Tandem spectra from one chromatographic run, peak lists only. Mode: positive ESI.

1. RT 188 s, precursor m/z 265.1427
major (>10%): [265.143]
minor (<10%): [173.076, 177.054, 182.992, 212.932, 218.944, 219.062, 240.928, 248.010, 251.937]

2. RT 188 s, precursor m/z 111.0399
major (>10%): [88.023, 91.021, 97.028]

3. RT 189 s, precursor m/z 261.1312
major (>10%): [205.075, 261.129]
minor (<10%): [181.049, 208.992, 230.926, 239.937, 241.919, 242.959, 248.933, 254.047]

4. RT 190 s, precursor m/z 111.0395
major (>10%): [79.018, 87.007, 88.026, 91.027, 93.956, 97.029, 99.015, 100.031, 100.096]
minor (<10%): [87.917]

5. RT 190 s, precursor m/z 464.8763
major (>10%): [315.858, 350.874, 368.882, 374.824, 392.825, 428.847, 444.102, 446.858, 448.860, 464.879]

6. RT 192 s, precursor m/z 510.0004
major (>10%): [181.055, 228.908, 269.928, 375.875, 395.140, 398.883, 434.962, 498.499, 502.943, 507.497]

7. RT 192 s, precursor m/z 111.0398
major (>10%): [74.975, 79.016, 87.002, 88.023, 97.029, 99.010, 100.077, 109.038]

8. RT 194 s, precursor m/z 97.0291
major (>10%): [97.007, 97.028]

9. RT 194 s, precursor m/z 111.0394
major (>10%): [79.017, 88.023, 91.029, 97.028]

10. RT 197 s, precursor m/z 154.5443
major (>10%): [105.033, 106.038, 145.016]
minor (<10%): [100.989, 101.995, 112.989, 118.999, 131.975, 137.019, 152.042]

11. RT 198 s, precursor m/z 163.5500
major (>10%): [100.990, 105.033, 110.977, 133.984, 137.011, 142.986, 143.035, 144.963, 145.017, 152.039]

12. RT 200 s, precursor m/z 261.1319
major (>10%): [261.131]
minor (<10%): [97.106, 109.032, 192.043, 195.903, 225.072, 225.149, 239.093, 243.056, 250.943]

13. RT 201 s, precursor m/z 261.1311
major (>10%): [261.129]
minor (<10%): [158.019, 193.947, 197.018, 220.075, 234.899, 235.077, 239.919, 245.068, 259.145]

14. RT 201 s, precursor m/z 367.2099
major (>10%): [176.937, 204.088, 245.066, 251.128, 260.914, 291.168, 365.155, 365.205, 367.213]
minor (<10%): [214.898]

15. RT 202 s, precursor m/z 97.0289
major (>10%): [78.997, 90.020, 91.549]

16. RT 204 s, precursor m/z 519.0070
major (>10%): [137.054, 344.697, 398.858, 405.135, 430.486, 453.954, 498.490, 498.529, 498.988, 507.499]

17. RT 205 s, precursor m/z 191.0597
major (>10%): [125.982, 144.995, 156.959, 158.072, 161.100, 172.075, 173.050, 174.981, 179.066, 191.059]

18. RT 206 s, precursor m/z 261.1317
major (>10%): [209.064, 232.084, 237.067, 261.130]
minor (<10%): [202.954, 212.002, 214.074, 240.982, 246.099, 248.946]

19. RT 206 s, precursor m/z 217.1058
major (>10%): [136.047, 177.062, 195.081, 206.080, 209.068, 217.103]
minor (<10%): [130.042, 145.061, 186.084, 198.956]

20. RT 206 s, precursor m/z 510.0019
major (>10%): [195.099, 230.920, 400.361, 410.371, 424.275, 459.307, 489.457, 498.494, 507.495, 508.190]

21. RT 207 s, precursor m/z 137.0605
major (>10%): [84.960, 97.991, 99.082, 102.969, 102.986, 116.006, 120.980, 134.945]
minor (<10%): [85.012, 121.153]

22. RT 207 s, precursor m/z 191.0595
major (>10%): [84.959, 138.969, 143.996, 144.009, 153.008, 157.071, 171.058, 174.974, 181.035, 191.063]

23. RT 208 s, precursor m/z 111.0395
major (>10%): [74.973, 79.018, 87.006, 88.023, 91.026, 97.035, 99.012, 100.032]
minor (<10%): [79.057, 99.105]

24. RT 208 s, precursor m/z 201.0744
major (>10%): [130.024, 182.983, 201.073]
minor (<10%): [102.046, 151.930, 164.940, 173.936, 175.938, 178.994, 183.980]

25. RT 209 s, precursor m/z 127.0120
major (>10%): [84.962, 99.004, 99.077, 102.968, 109.986, 118.013, 118.032, 119.009]

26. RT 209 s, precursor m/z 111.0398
major (>10%): [77.997, 79.017, 81.939, 88.022, 99.014, 101.013]

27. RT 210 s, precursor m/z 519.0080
major (>10%): [247.935, 270.926, 345.135, 349.982, 404.487, 473.954, 498.495, 498.996, 507.493, 508.001]

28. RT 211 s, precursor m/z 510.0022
major (>10%): [181.047, 311.035, 312.975, 343.100, 474.835, 498.496, 506.814, 507.246, 507.498, 508.001]

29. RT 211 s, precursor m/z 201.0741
major (>10%): [121.101, 141.093, 155.071, 157.932, 162.999, 176.978, 177.980, 183.067, 194.990, 201.072]

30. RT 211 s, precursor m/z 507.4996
major (>10%): [181.049, 199.062, 310.918, 325.103, 442.820, 454.935, 466.811, 480.474, 498.488, 507.503]

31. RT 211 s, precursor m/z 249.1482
major (>10%): [142.050, 155.916, 177.097, 195.042, 218.055, 221.924, 230.005, 230.934, 232.933, 249.146]

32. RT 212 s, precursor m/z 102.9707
major (>10%): [79.018, 83.036, 84.961, 88.021, 90.024, 97.029, 102.971]
minor (<10%): [85.042, 98.860]

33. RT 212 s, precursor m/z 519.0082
major (>10%): [95.010, 351.178, 409.498, 451.485, 454.012, 498.503, 499.017, 500.016, 507.497, 508.003]

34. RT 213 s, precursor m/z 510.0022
major (>10%): [225.940, 229.925, 354.926, 367.389, 461.526, 493.787, 498.493, 498.997, 507.500, 507.999]

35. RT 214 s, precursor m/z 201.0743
major (>10%): [160.938, 161.064, 163.108, 178.997, 179.024, 189.003, 194.989, 201.074]
minor (<10%): [162.063, 184.957]

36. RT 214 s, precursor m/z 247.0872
major (>10%): [75.042, 109.096, 187.020, 191.941, 230.933, 231.088, 239.945, 243.922, 244.983, 247.085]

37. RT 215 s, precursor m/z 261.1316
major (>10%): [224.031, 243.051, 261.128]
minor (<10%): [209.104, 230.935, 234.968, 235.897, 248.150, 251.060, 251.925]

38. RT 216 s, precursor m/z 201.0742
major (>10%): [184.978, 192.096, 193.158, 194.987, 201.074]
minor (<10%): [165.130, 173.951, 182.982]

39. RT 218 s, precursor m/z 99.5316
major (>10%): [79.016, 88.004, 88.024, 90.017, 97.030]

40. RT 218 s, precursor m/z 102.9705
major (>10%): [84.961, 97.030, 102.970]

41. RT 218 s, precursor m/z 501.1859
major (>10%): [293.868, 351.353, 441.154, 442.155, 475.131, 498.499, 498.994]
minor (<10%): [115.036, 359.370, 459.161]

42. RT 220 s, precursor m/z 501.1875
major (>10%): [83.023, 263.137, 266.847, 335.064, 372.434, 389.854, 441.147, 442.154, 451.489, 483.860]

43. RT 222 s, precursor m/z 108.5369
major (>10%): [89.965, 97.026]

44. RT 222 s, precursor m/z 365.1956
major (>10%): [175.937, 191.105, 247.130, 267.119, 298.843, 311.928, 329.230, 354.155, 363.213, 365.193]

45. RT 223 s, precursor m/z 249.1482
major (>10%): [207.072, 212.918, 221.925, 231.112, 231.923, 239.958, 249.146]
minor (<10%): [187.030, 194.951, 239.037]

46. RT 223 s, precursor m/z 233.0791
major (>10%): [233.078]
minor (<10%): [171.088, 182.940, 184.945, 200.948, 207.098, 215.087, 216.944, 221.071, 227.964]

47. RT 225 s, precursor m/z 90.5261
major (>10%): [79.018, 82.536, 88.023, 90.527]

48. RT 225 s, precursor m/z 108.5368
major (>10%): [79.016, 90.950, 93.047, 97.029]

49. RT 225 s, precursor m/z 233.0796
major (>10%): [233.079]
minor (<10%): [145.026, 161.076, 175.058, 191.931, 198.016, 200.089, 209.950, 222.078, 230.027]

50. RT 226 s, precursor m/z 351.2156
major (>10%): [349.198, 351.213]
minor (<10%): [191.112, 303.058, 313.878, 326.924, 333.111, 340.905, 343.388, 349.166]

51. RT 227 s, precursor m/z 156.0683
major (>10%): [92.026, 107.964, 115.967, 138.990, 142.985, 145.986, 147.073, 149.985]

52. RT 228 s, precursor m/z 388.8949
major (>10%): [227.080, 248.937, 332.849, 334.861, 350.880, 351.877, 352.872, 369.887, 370.884, 388.893]

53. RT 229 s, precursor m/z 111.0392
major (>10%): [79.016, 87.004, 88.024, 91.024, 97.031, 99.015, 108.017]
minor (<10%): [80.956, 88.097]

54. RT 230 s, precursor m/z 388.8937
major (>10%): [217.891, 230.931, 314.854, 316.847, 332.849, 352.873, 354.883, 368.883, 370.878, 388.888]

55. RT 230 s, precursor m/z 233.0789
major (>10%): [233.078]
minor (<10%): [143.110, 163.028, 178.933, 193.081, 195.092, 198.932, 204.100, 205.011, 220.952]

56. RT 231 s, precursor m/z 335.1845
major (>10%): [167.074, 205.193, 241.073, 281.893, 285.056, 297.901, 299.903, 300.903, 306.904, 335.183]

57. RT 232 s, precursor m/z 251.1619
major (>10%): [234.951, 251.161]
minor (<10%): [155.071, 192.194, 198.932, 213.919, 216.940, 232.929, 233.927, 248.943]

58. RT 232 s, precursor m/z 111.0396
major (>10%): [77.998, 79.020, 87.003, 88.022, 93.071, 96.011, 97.029]
minor (<10%): [90.957]

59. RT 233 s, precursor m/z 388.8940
major (>10%): [289.135, 294.827, 332.870, 333.854, 334.869, 341.240, 355.986, 370.879, 386.877, 388.894]

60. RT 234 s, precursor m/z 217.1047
major (>10%): [99.081, 153.122, 167.035, 176.101, 193.044, 199.129, 200.941, 206.025, 208.090, 217.106]

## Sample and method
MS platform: maXis
Study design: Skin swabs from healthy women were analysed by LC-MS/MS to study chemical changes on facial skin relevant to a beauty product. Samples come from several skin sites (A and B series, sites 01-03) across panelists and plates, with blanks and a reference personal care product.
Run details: run type: blank; method: C18 reverse phase, ESI positive, maXis
Title: Shiseido skin samples
